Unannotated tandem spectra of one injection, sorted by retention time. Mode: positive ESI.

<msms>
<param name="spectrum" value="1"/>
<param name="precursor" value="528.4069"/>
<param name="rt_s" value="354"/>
<mass_to_charge>109.085 133.083 177.116 178.124 227.126 229.220 283.175 342.248 364.223 371.224 470.334 478.367 511.378 528.411</mass_to_charge>
<h>229 340 444 259 229 222 229 222 222 259 222 222 999 829</h>
</msms>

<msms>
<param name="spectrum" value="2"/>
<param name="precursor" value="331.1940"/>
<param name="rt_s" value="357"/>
<mass_to_charge>120.067 149.045 159.011 167.125 185.028 236.208 249.222 259.214 271.227 311.167 313.178 321.053 329.204 331.195</mass_to_charge>
<h>179 273 316 213 248 230 239 230 265 205 222 230 435 999</h>
</msms>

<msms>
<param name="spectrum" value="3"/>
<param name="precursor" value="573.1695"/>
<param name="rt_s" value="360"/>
<mass_to_charge>111.079 124.085 125.094 139.113 141.160 177.129 209.124 219.209 257.201 297.106 308.153 365.133 461.262 573.174</mass_to_charge>
<h>52 58 63 56 52 58 61 52 52 58 65 52 65 999</h>
</msms>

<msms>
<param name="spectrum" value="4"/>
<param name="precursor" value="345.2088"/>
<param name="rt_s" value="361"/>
<mass_to_charge>91.058 92.055 97.107 105.069 121.101 131.087 163.073 185.026 186.138 233.227 327.200 327.286 328.208 345.210</mass_to_charge>
<h>99 105 116 99 173 99 217 112 119 126 534 156 156 999</h>
</msms>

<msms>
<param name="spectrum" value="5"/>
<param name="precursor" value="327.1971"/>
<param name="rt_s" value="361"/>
<mass_to_charge>91.055 116.047 151.113 169.165 186.135 233.224 235.208 247.182 253.218 261.189 325.145 325.198 325.280 327.195</mass_to_charge>
<h>455 500 573 470 500 514 441 397 632 397 397 455 397 999</h>
</msms>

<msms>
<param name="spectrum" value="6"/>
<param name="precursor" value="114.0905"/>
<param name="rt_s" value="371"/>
<mass_to_charge>80.967 114.090</mass_to_charge>
<h>80 999</h>
</msms>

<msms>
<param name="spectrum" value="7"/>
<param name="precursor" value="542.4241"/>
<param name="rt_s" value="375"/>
<mass_to_charge>89.053 133.071 141.169 143.109 153.114 164.152 177.113 201.164 328.209 353.165 385.216 462.297 525.404 542.425</mass_to_charge>
<h>253 320 276 291 268 239 388 253 268 231 239 276 492 999</h>
</msms>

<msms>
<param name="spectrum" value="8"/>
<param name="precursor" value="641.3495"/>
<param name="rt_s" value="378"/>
<mass_to_charge>121.106 150.099 177.107 181.162 335.189 351.245 372.168 540.404 557.434 561.397 562.398 563.407 625.402 639.372</mass_to_charge>
<h>36 40 37 36 51 41 40 37 37 999 272 53 49 161</h>
</msms>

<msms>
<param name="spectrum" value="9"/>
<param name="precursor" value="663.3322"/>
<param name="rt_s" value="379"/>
<mass_to_charge>125.090 217.152 221.140 227.127 311.241 313.280 314.278 483.374 543.375 544.390 583.439 584.444 661.394 663.336</mass_to_charge>
<h>98 106 103 211 106 156 98 133 161 108 201 108 219 999</h>
</msms>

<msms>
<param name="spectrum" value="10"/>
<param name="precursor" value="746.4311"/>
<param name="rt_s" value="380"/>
<mass_to_charge>171.095 183.102 257.259 400.260 409.206 438.263 483.365 649.346 649.448 650.452 650.823 651.459 652.452 744.434</mass_to_charge>
<h>42 42 43 44 46 41 41 62 999 604 42 130 42 54</h>
</msms>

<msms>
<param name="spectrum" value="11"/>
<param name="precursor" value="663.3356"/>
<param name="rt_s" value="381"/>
<mass_to_charge>95.087 117.096 177.112 227.128 243.148 245.139 257.252 313.275 543.375 563.395 583.446 593.772 661.402 663.332</mass_to_charge>
<h>132 132 156 144 140 233 140 209 337 177 273 156 140 999</h>
</msms>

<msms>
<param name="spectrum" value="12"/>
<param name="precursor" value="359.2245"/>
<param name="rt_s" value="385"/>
<mass_to_charge>91.056 96.092 150.079 159.011 163.077 199.046 231.072 231.212 281.244 283.259 341.210 342.215 343.213 359.224</mass_to_charge>
<h>218 169 197 197 218 197 211 176 190 183 556 345 183 999</h>
</msms>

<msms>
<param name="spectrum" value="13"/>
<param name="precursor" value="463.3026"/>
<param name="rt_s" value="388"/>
<mass_to_charge>95.087 107.086 125.096 133.086 149.132 181.196 191.149 197.123 239.103 284.185 385.299 460.339 461.294 463.304</mass_to_charge>
<h>77 83 107 95 80 122 122 80 98 89 95 77 98 999</h>
</msms>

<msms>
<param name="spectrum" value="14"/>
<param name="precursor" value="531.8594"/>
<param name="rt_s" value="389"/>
<mass_to_charge>89.058 133.088 134.088 175.109 327.223 355.212 373.248 377.214 415.285 428.759 520.873 521.362 529.398 531.856</mass_to_charge>
<h>944 872 581 599 636 708 599 999 636 672 835 817 944 781</h>
</msms>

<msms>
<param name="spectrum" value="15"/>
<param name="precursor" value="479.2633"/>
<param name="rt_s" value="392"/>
<mass_to_charge>89.036 133.084 135.091 135.118 151.096 155.098 161.115 177.109 301.284 341.280 375.194 399.308 400.314 463.342</mass_to_charge>
<h>41 151 43 46 46 41 52 96 41 47 47 999 232 44</h>
</msms>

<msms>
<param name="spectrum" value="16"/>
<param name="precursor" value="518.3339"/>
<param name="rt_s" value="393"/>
<mass_to_charge>85.115 141.126 171.079 183.208 193.092 221.135 227.236 239.151 280.130 377.331 421.351 422.356 438.375 439.386</mass_to_charge>
<h>122 122 122 142 126 134 245 178 126 142 956 269 999 225</h>
</msms>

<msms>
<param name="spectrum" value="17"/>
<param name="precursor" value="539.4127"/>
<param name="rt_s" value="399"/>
<mass_to_charge>81.071 133.083 169.181 177.112 234.179 257.245 260.163 283.175 283.270 363.205 371.218 407.339 461.736 539.408</mass_to_charge>
<h>309 527 309 518 281 454 281 372 427 336 281 300 300 999</h>
</msms>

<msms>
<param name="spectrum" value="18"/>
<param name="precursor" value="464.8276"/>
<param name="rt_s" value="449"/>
<mass_to_charge>85.025 89.059 107.063 133.087 177.114 188.102 383.314 384.316 431.427 449.383 453.773 456.826 462.327 463.268</mass_to_charge>
<h>147 134 189 147 147 134 999 176 143 227 176 403 147 311</h>
</msms>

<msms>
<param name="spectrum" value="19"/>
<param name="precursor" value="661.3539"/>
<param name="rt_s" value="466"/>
<mass_to_charge>133.085 239.083 265.099 415.239 541.406 542.411 543.391 557.393 581.407 581.461 582.407 613.800 639.609 661.356</mass_to_charge>
<h>19 25 21 20 171 45 22 25 36 53 20 27 22 999</h>
</msms>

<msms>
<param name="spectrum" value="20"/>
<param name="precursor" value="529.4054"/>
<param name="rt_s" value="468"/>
<mass_to_charge>89.057 113.050 113.128 195.020 227.127 293.710 295.221 339.285 345.194 449.382 489.814 526.798 527.319 529.404</mass_to_charge>
<h>61 82 61 80 85 61 51 57 51 154 59 51 63 999</h>
</msms>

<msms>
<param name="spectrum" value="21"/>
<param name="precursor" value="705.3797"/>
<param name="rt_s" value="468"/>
<mass_to_charge>133.084 213.117 237.074 323.325 541.393 585.431 586.433 597.766 603.450 604.442 604.541 605.449 625.484 705.382</mass_to_charge>
<h>19 24 23 21 20 155 21 21 36 57 31 28 41 999</h>
</msms>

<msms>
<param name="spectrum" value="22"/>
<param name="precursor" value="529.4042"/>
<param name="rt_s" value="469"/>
<mass_to_charge>133.088 189.160 199.098 210.116 239.140 258.070 319.740 449.382 450.382 489.313 489.824 520.895 526.377 529.406</mass_to_charge>
<h>57 62 64 68 95 52 52 71 106 90 99 68 54 999</h>
</msms>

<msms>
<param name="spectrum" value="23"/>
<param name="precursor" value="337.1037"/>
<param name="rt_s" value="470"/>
<mass_to_charge>83.989 110.963 161.029 271.206 303.226 318.208 320.895 321.088 321.288 321.313 335.215 335.266 337.107</mass_to_charge>
<h>32 166 107 161 124 140 91 107 102 140 124 118 999</h>
</msms>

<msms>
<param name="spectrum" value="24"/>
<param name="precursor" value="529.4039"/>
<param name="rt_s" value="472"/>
<mass_to_charge>111.111 201.157 202.168 252.269 261.193 301.226 389.324 467.370 478.482 486.838 508.378 511.342 526.411 529.409</mass_to_charge>
<h>83 83 96 93 86 102 102 109 96 102 99 86 99 999</h>
</msms>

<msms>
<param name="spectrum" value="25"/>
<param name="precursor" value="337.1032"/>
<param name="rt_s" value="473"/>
<mass_to_charge>109.100 147.067 174.136 177.081 186.165 188.157 321.053 337.104</mass_to_charge>
<h>162 167 151 179 140 61 156 999</h>
</msms>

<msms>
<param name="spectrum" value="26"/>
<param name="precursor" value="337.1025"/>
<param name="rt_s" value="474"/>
<mass_to_charge>95.079 99.116 113.131 136.977 156.988 157.993 158.986 184.125 214.171 218.869 279.211 335.204 337.103</mass_to_charge>
<h>174 136 223 186 143 112 509 112 118 136 149 180 999</h>
</msms>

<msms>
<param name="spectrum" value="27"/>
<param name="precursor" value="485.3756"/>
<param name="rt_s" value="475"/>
<mass_to_charge>87.970 115.111 117.090 133.089 173.165 175.130 231.191 289.239 290.165 347.218 405.373 447.297 465.355 485.380</mass_to_charge>
<h>157 163 232 221 168 261 197 157 197 168 157 192 203 999</h>
</msms>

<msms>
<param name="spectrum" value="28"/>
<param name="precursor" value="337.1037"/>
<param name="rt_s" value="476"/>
<mass_to_charge>117.958 157.993 159.117 161.133 187.145 189.163 200.008 210.908 213.164 258.871 277.019 297.319 319.300 337.109</mass_to_charge>
<h>115 132 115 155 115 155 126 161 138 144 115 132 115 999</h>
</msms>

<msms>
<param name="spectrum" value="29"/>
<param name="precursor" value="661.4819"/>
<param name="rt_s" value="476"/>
<mass_to_charge>117.092 133.084 191.143 244.167 255.161 287.156 333.165 386.351 456.395 493.287 541.404 581.465 582.476 661.481</mass_to_charge>
<h>144 131 148 144 135 201 144 153 166 192 436 140 140 999</h>
</msms>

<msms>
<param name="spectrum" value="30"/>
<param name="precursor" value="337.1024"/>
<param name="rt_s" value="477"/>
<mass_to_charge>149.149 156.991 158.988 226.204 299.269 300.891 319.264 335.180 337.104</mass_to_charge>
<h>100 145 150 165 90 100 65 120 999</h>
</msms>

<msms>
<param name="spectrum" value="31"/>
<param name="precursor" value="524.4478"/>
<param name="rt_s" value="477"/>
<mass_to_charge>141.162 178.116 190.170 233.093 239.131 283.181 351.293 357.330 507.427 508.427 509.380 520.297 522.612 524.452</mass_to_charge>
<h>124 127 127 142 116 345 120 145 999 254 120 134 222 450</h>
</msms>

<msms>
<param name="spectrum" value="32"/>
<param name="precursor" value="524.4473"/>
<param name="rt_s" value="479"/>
<mass_to_charge>89.023 97.098 103.080 114.090 195.132 197.157 283.176 365.681 461.258 485.415 507.428 508.430 522.596 524.453</mass_to_charge>
<h>171 171 221 171 210 166 248 221 210 177 839 392 773 999</h>
</msms>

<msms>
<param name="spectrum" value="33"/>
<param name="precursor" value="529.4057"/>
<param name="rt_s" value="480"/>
<mass_to_charge>127.073 147.101 190.164 197.028 204.180 256.266 285.015 331.216 332.987 349.254 463.450 493.314 510.486 529.405</mass_to_charge>
<h>56 54 68 54 54 65 58 75 82 58 58 63 58 999</h>
</msms>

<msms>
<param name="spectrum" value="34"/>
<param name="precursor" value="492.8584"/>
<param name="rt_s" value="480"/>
<mass_to_charge>81.032 115.109 116.120 117.088 173.128 173.157 174.158 175.136 185.115 232.224 243.175 291.231 347.270 429.296</mass_to_charge>
<h>289 999 305 495 305 660 471 289 322 297 380 297 314 339</h>
</msms>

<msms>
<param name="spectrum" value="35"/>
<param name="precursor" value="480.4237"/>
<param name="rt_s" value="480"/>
<mass_to_charge>103.040 115.078 115.112 117.090 173.111 173.157 175.132 177.062 213.222 233.176 239.154 279.161 463.403 464.406</mass_to_charge>
<h>230 320 544 327 333 999 512 224 263 295 224 230 672 506</h>
</msms>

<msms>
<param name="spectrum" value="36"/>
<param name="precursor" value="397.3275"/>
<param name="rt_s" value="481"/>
<mass_to_charge>109.104 191.948 228.175 231.033 243.200 245.229 294.212 311.297 354.293 372.037 379.309 382.402 389.272 397.327</mass_to_charge>
<h>97 79 44 72 101 57 66 57 47 47 44 79 44 999</h>
</msms>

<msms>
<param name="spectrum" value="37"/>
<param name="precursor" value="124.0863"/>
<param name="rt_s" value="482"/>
<mass_to_charge>123.091 123.115 124.058 124.086</mass_to_charge>
<h>559 184 184 999</h>
</msms>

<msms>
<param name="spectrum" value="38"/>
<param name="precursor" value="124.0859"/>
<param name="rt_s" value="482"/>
<mass_to_charge>123.082 123.096 124.087 124.138</mass_to_charge>
<h>154 154 999 122</h>
</msms>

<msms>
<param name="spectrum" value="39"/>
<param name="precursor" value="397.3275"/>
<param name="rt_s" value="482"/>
<mass_to_charge>101.072 210.122 250.166 254.195 273.010 280.297 296.225 298.113 333.791 354.312 380.385 382.411 395.363 397.328</mass_to_charge>
<h>170 182 114 148 142 125 153 148 108 136 170 97 108 999</h>
</msms>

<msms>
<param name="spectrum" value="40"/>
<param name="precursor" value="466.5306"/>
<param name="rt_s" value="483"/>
<mass_to_charge>109.102 111.079 124.109 127.109 186.130 284.222 299.062 312.264 349.247 397.234 428.368 447.407 464.325 466.536</mass_to_charge>
<h>113 109 98 90 98 70 70 98 82 86 74 94 98 999</h>
</msms>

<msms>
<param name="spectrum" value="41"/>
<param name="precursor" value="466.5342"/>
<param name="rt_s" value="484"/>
<mass_to_charge>83.085 113.059 115.116 167.113 191.097 202.151 221.034 298.234 307.256 326.256 438.856 446.375 446.404 466.535</mass_to_charge>
<h>112 130 95 112 84 81 91 77 140 161 81 74 88 999</h>
</msms>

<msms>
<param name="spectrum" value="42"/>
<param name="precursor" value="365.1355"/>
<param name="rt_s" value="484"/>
<mass_to_charge>129.079 227.140 249.172 303.377 341.796 349.266 363.287 365.135</mass_to_charge>
<h>160 200 133 87 127 100 113 999</h>
</msms>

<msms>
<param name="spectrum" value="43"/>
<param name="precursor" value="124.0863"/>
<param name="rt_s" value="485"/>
<mass_to_charge>92.656 124.087</mass_to_charge>
<h>224 999</h>
</msms>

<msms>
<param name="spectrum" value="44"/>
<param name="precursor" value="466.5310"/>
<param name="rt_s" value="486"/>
<mass_to_charge>161.092 204.022 209.110 211.131 244.130 250.126 275.114 282.195 307.169 409.308 410.380 431.374 447.408 466.537</mass_to_charge>
<h>135 131 100 104 100 120 123 104 120 104 93 120 96 999</h>
</msms>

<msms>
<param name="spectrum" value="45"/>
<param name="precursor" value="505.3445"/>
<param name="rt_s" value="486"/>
<mass_to_charge>117.090 147.108 161.123 177.129 227.238 253.063 256.104 291.204 379.310 427.344 428.338 461.224 503.356 505.347</mass_to_charge>
<h>171 200 205 177 154 160 166 188 131 137 148 137 263 999</h>
</msms>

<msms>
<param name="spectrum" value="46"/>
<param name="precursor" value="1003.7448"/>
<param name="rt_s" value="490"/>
<mass_to_charge>115.112 117.090 173.153 174.155 175.136 191.160 231.164 231.195 249.205 289.236 291.224 347.281 407.298 1003.740</mass_to_charge>
<h>403 128 999 100 108 77 88 386 135 206 95 150 80 186</h>
</msms>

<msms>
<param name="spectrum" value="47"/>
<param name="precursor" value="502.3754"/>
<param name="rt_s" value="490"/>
<mass_to_charge>87.046 115.075 115.111 117.092 118.094 118.120 173.154 174.155 175.133 233.177 251.045 291.217 425.302 425.462</mass_to_charge>
<h>228 404 757 999 228 206 691 668 918 757 191 198 191 198</h>
</msms>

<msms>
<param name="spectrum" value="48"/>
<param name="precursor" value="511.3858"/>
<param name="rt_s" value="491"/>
<mass_to_charge>81.030 99.080 115.112 116.114 117.090 173.153 174.156 175.134 231.195 232.193 233.175 291.209 347.277 369.259</mass_to_charge>
<h>137 156 942 114 540 999 148 414 332 82 304 181 105 133</h>
</msms>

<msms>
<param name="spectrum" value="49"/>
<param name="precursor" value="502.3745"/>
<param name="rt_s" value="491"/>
<mass_to_charge>75.042 115.110 117.074 117.092 173.155 175.135 191.082 231.202 233.174 241.910 349.231 499.381 500.268 500.394</mass_to_charge>
<h>258 655 327 999 379 482 267 284 740 250 250 405 267 284</h>
</msms>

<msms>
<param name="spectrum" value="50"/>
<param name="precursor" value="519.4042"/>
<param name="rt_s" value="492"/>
<mass_to_charge>101.098 115.111 117.091 173.153 174.147 175.133 214.157 231.196 233.173 237.001 239.025 272.193 307.246 356.334</mass_to_charge>
<h>253 999 336 350 462 552 410 253 418 261 298 276 276 283</h>
</msms>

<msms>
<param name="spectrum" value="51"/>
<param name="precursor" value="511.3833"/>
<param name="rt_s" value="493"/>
<mass_to_charge>81.030 115.111 116.113 117.091 173.153 174.159 175.133 191.162 231.199 233.176 234.175 251.187 291.212 307.246</mass_to_charge>
<h>483 626 381 737 999 542 483 542 423 330 347 398 372 550</h>
</msms>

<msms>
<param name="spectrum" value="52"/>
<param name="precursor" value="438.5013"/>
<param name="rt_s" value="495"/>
<mass_to_charge>97.098 105.072 111.073 127.073 135.048 141.080 177.164 184.168 247.208 256.175 256.238 259.202 403.799 438.503</mass_to_charge>
<h>209 232 341 248 341 201 178 240 186 186 217 186 318 999</h>
</msms>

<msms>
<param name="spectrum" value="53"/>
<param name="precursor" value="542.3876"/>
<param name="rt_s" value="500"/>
<mass_to_charge>81.031 101.095 115.074 115.112 117.091 173.155 175.131 214.156 231.195 233.175 291.216 407.302 427.304 429.280</mass_to_charge>
<h>175 110 120 738 690 999 441 132 337 519 103 103 134 110</h>
</msms>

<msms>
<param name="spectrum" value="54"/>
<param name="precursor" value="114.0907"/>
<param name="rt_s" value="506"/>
<mass_to_charge>102.503 114.092</mass_to_charge>
<h>356 999</h>
</msms>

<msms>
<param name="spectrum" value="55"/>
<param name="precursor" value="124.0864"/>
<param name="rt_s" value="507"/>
<mass_to_charge>105.949 124.086</mass_to_charge>
<h>95 999</h>
</msms>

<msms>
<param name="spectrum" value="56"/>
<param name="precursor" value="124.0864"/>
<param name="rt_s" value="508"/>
<mass_to_charge>97.076 124.087</mass_to_charge>
<h>99 999</h>
</msms>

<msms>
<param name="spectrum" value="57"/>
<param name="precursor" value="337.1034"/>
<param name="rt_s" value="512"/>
<mass_to_charge>103.074 191.121 233.224 296.331 303.303 304.195 335.175 335.211 337.102</mass_to_charge>
<h>171 110 91 76 80 84 80 76 999</h>
</msms>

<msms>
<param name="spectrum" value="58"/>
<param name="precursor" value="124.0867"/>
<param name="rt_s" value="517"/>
<mass_to_charge>83.063 124.087</mass_to_charge>
<h>62 999</h>
</msms>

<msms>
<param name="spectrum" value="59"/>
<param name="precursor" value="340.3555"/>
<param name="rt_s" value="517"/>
<mass_to_charge>163.075 174.033 185.028 231.003 254.239 296.330 321.302 323.294 338.110 338.339 340.358</mass_to_charge>
<h>101 60 69 40 43 49 37 66 78 78 999</h>
</msms>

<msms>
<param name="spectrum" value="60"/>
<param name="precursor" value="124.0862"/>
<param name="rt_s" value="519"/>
<mass_to_charge>83.059 124.087</mass_to_charge>
<h>41 999</h>
</msms>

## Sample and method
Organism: Homo sapiens
Instrument: maXis
Material: skin swab, armpit
Time: Week 12
Clinical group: healthy
Method: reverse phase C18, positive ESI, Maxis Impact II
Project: Lululemon clothes study
Accession: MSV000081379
